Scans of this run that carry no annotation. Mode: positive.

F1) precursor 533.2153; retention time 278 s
# m/z	RelativeIntensity
142.9380	100
144.9344	5
177.0542	3
398.3043	4
413.2637	15
414.2737	4
415.3164	6
417.2351	12
435.2483	7
533.2119	14

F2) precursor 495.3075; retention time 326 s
# m/z	RelativeIntensity
177.1615	5
495.3075	100

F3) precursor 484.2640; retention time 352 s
# m/z	RelativeIntensity
173.0259	12
299.2567	100
300.2586	29

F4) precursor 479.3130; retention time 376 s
# m/z	RelativeIntensity
479.3133	100

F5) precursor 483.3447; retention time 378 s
# m/z	RelativeIntensity
481.3302	11
483.3430	100

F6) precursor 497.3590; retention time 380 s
# m/z	RelativeIntensity
86.0968	8
95.0871	4
98.9865	6
184.0727	74
185.0747	9
313.2733	16
494.2975	6
495.3083	100
497.3577	95

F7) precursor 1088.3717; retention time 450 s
# m/z	RelativeIntensity
467.3524	100
468.3481	42
469.3543	4
643.9500	8
644.0108	100
645.0166	12
646.0104	4

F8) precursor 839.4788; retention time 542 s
# m/z	RelativeIntensity
383.1653	7
479.2738	4
568.3516	4
751.4139	9
839.4796	100

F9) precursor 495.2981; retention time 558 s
# m/z	RelativeIntensity
184.8894	5
495.3000	100

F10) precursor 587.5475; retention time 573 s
# m/z	RelativeIntensity
184.8877	4
587.5461	100

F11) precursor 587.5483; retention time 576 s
# m/z	RelativeIntensity
558.0085	2
587.5483	100

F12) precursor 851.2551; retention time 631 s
# m/z	RelativeIntensity
149.0431	9
223.0612	25
281.0518	11
285.0149	13
286.0120	11
297.0865	7
299.0595	14
300.0580	8
341.0130	7
355.0697	100
356.0683	24
357.0678	18
359.0269	17
360.0330	7
371.1012	26
429.0888	24
432.0845	6
446.1197	6

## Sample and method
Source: Mus musculus
Mass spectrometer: maXis
Preparation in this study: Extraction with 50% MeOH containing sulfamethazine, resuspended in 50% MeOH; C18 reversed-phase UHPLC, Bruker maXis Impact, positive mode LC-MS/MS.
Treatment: DREADD stimulation
Time: post-injection day 1
Extract: 50% methanol
Material: fecal pellet
Genotype: ChAT-Cre
Latitude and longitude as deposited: 34.15 N, 118.14 W
Method: C18 UHPLC maXis positive
Dataset: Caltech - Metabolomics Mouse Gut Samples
